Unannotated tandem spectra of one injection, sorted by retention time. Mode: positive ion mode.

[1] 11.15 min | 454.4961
282.313:49 284.329:42 285.331:19 298.310:16 300.326:44 301.332:10 366.414:10 398.405:8 452.517:100 454.500:10

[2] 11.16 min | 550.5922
267.268:19 268.263:6 284.329:12 296.328:25 297.326:5 298.351:6 356.387:7 548.567:6 548.615:9 550.600:100

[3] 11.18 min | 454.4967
209.075:13 282.314:38 283.319:13 284.331:100 285.335:20 300.327:65 338.379:19 339.392:13 366.407:15 452.519:96

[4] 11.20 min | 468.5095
267.268:100 268.267:25 272.294:24 273.294:14 298.309:17 300.322:46 314.306:25 338.377:20 340.390:34 356.389:28

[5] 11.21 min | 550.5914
267.265:16 268.274:4 284.329:9 296.325:24 297.337:6 298.307:4 300.326:5 534.586:5 548.609:8 550.598:100

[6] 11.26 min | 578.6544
267.264:11 270.315:17 282.310:7 295.298:8 296.339:7 300.327:78 323.335:8 326.345:7 576.649:22 578.654:100

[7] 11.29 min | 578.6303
239.235:6 267.271:10 270.305:8 284.330:9 295.297:12 300.324:100 301.330:15 310.304:8 338.377:17 576.651:22

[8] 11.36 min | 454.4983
254.278:23 282.316:23 284.329:46 300.325:25 301.332:20 338.381:18 340.392:27 356.390:20 451.517:10 452.518:100

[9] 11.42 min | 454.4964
200.240:8 240.269:7 254.283:9 282.312:21 284.331:28 300.328:25 324.361:7 338.376:24 339.382:7 452.515:100

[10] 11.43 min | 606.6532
267.266:8 300.331:3 323.335:9 324.335:3 328.353:3 352.393:6 354.364:3 604.651:4 604.679:3 606.653:100

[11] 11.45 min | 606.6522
118.123:2 267.269:4 282.279:4 296.326:5 310.312:3 323.331:8 356.384:2 590.666:4 604.670:3 606.656:100

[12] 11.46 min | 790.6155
146.020:5 420.270:21 421.267:7 722.539:3 722.628:100 723.635:64 724.636:17

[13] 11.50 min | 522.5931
239.224:2 256.300:4 268.299:3 270.315:6 300.333:2 328.350:3 356.397:3 480.513:3 520.579:7 522.593:100

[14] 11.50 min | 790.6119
402.267:3 420.271:14 421.271:5 722.555:6 722.626:100 723.632:39 724.633:14

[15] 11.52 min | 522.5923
256.293:2 268.303:3 270.311:3 284.321:4 300.314:2 328.365:2 338.380:2 356.386:2 520.584:4 522.594:100

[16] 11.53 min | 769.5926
107.088:8 195.099:36 222.232:10 489.365:20 490.358:11 513.347:14 514.316:9 575.507:9 597.490:8 769.590:100

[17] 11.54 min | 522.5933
268.295:5 270.313:7 282.314:2 284.329:3 296.332:4 298.305:2 370.395:3 506.572:2 520.582:5 522.593:100

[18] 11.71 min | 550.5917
267.263:15 268.294:5 270.312:9 284.298:4 284.330:5 296.330:25 297.333:6 300.324:6 548.603:7 550.599:100

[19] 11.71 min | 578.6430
267.263:18 270.319:32 282.318:23 284.330:11 295.296:11 300.325:100 301.324:18 324.358:24 326.374:22 576.642:64

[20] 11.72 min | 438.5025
140.035:5 156.067:4 186.227:5 243.072:5 270.318:8 284.330:10 296.330:9 436.239:4 436.488:17 438.499:100

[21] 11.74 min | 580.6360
282.318:11 295.310:10 300.325:89 301.329:25 314.308:9 323.331:9 340.398:14 342.333:10 578.658:100 580.634:51

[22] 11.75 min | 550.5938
267.267:7 268.295:5 284.331:7 296.329:20 298.312:5 300.326:4 356.393:5 534.585:9 548.600:10 550.600:100

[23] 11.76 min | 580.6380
282.312:14 296.290:12 296.331:13 300.324:100 301.330:45 314.302:9 324.363:15 352.399:16 578.653:98 580.646:55

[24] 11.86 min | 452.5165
228.265:4 282.313:4 284.331:13 300.320:12 310.343:5 328.355:8 338.377:7 366.423:6 450.507:8 452.515:100

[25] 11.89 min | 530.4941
106.067:100 107.071:7 108.070:4 219.178:4 238.890:4 240.237:4 241.108:6 284.322:10 391.173:5 398.377:4

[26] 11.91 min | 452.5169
200.233:5 282.314:3 284.341:3 300.324:12 328.350:4 338.379:7 352.398:3 366.436:3 450.496:4 452.518:100

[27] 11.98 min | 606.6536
267.266:11 282.319:4 284.325:5 296.334:5 323.327:12 338.383:4 340.398:5 352.395:4 604.674:4 606.655:100

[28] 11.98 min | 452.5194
284.327:7 300.326:28 301.328:3 310.346:4 328.352:7 329.359:2 338.376:6 366.407:7 450.507:4 452.516:100

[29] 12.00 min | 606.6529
267.268:12 284.328:8 296.326:4 323.328:21 328.360:5 340.390:6 352.393:7 590.652:4 604.668:5 606.655:100

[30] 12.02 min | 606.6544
267.269:11 268.272:3 296.334:7 323.327:8 324.340:5 340.394:5 352.390:6 590.646:6 604.663:6 606.655:100

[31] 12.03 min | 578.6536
267.263:13 284.331:13 296.328:9 300.325:47 301.335:12 323.336:10 324.361:10 326.382:10 576.643:14 578.654:100

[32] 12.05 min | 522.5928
256.303:3 268.302:3 269.301:2 270.316:3 296.324:3 328.358:4 356.390:2 506.566:3 520.581:5 522.595:100

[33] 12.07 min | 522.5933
239.236:1 268.299:2 270.311:4 282.314:2 284.334:2 296.331:2 328.354:3 329.356:2 520.574:6 522.592:100

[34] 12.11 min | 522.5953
239.240:2 267.268:2 268.299:4 270.310:3 282.308:3 296.328:4 328.348:4 330.846:3 520.569:3 522.594:100

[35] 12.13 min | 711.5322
264.268:30 282.280:44 296.295:19 377.318:45 431.288:66 433.307:100 434.313:20 678.642:20 696.647:43 711.527:62

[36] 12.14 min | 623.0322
300.324:15 393.972:24 413.973:17 455.986:31 475.998:25 477.990:33 540.006:86 558.017:23 620.707:64 623.031:100

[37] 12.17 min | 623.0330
393.971:19 413.975:12 415.972:15 455.992:16 475.997:26 477.991:32 540.010:100 558.020:27 620.710:22 623.031:92

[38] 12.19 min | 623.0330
393.970:28 413.980:15 415.973:15 455.985:24 475.995:22 477.991:38 540.007:100 558.017:38 620.705:20 623.031:89

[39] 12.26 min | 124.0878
106.065:4 107.063:17 122.095:9 124.087:100

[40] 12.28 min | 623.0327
331.952:18 393.971:23 413.976:14 415.972:12 455.990:17 475.995:18 477.991:35 540.007:100 558.021:34 623.033:92

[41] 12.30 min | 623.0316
331.953:14 393.967:30 413.976:17 415.973:14 455.989:26 475.994:22 477.988:47 540.005:96 558.017:42 623.032:100

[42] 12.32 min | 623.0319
331.951:12 393.970:21 413.975:12 415.971:15 455.985:18 475.993:21 477.988:37 540.004:95 558.016:31 623.031:100

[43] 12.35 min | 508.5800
193.999:3 202.107:3 238.902:3 256.293:3 256.319:4 267.022:3 283.024:2 284.344:3 302.826:2 508.578:100

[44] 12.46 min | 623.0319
331.954:15 393.970:24 413.977:15 415.974:14 455.987:23 475.994:22 477.989:42 540.005:100 558.017:37 623.033:86

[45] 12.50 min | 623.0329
331.953:12 393.970:24 413.975:16 415.973:14 455.988:20 475.994:23 477.989:37 540.006:100 558.017:33 623.032:92

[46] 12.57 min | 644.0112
173.095:7 230.891:8 258.074:6 318.809:7 337.202:7 403.992:7 541.711:9 586.660:7 602.031:10 644.013:100

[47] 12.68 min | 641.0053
214.933:9 230.884:7 250.937:8 518.003:8 531.310:7 539.990:13 582.019:9 602.028:100 603.019:11 622.037:18

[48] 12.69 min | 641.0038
250.950:9 337.210:12 455.981:12 540.007:9 562.023:9 582.028:9 602.022:100 603.037:12 604.059:9 622.024:27

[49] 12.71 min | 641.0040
250.934:19 290.983:12 392.871:11 455.987:12 517.998:12 540.004:11 602.020:100 603.019:29 622.045:16 631.480:12

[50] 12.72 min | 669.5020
478.727:6 518.000:6 533.664:7 540.016:10 558.029:9 602.023:25 622.029:100 623.023:15 640.992:10 649.495:8

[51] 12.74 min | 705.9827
477.987:6 515.889:6 562.015:7 569.884:6 602.014:17 602.051:19 622.028:17 644.013:100 645.014:13 705.990:30

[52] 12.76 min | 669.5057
123.120:5 477.982:5 503.761:5 509.163:7 540.012:8 602.026:36 622.027:100 623.048:10 624.035:6 641.007:11

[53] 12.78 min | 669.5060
392.966:3 520.002:4 540.003:13 602.023:24 603.025:5 622.031:100 623.037:11 630.997:4 640.994:10 648.977:5

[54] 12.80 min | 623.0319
331.953:13 393.970:25 413.976:17 415.973:15 455.986:21 475.994:25 477.989:41 540.005:100 558.015:35 623.032:89

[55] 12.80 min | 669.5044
332.112:6 494.771:6 520.003:7 540.007:23 602.027:56 622.028:100 623.039:9 637.994:7 641.540:8 648.983:9

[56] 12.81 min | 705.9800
538.010:8 556.881:7 598.005:8 601.949:8 602.026:57 622.035:15 644.014:100 645.012:18 685.969:8 705.975:26

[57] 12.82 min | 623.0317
393.969:23 413.976:17 415.971:15 455.986:21 475.992:27 477.987:41 540.004:100 541.007:13 558.016:34 623.031:100

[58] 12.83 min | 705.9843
112.075:7 552.136:7 562.023:7 602.020:37 622.022:14 644.010:100 645.021:12 646.032:8 685.979:9 705.979:40

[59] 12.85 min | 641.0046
290.996:4 455.986:5 480.362:4 518.013:5 540.002:4 582.016:15 602.021:100 603.028:22 604.041:4 641.000:12

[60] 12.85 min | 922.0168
178.978:8 301.133:8 308.963:6 529.211:9 570.058:7 602.021:6 622.033:24 623.036:11 782.557:6 922.010:100

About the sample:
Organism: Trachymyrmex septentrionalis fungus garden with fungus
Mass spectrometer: maXis
This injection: extract: dichloromethane-methanol 2:1; material: fungus garden; strain: JKS1884; method: C18 reverse phase, ESI positive, maXis Q-TOF
Study: 3D Trachymyrmex septentrionalis fungus garden colonized with JKS1884 - deconstruction
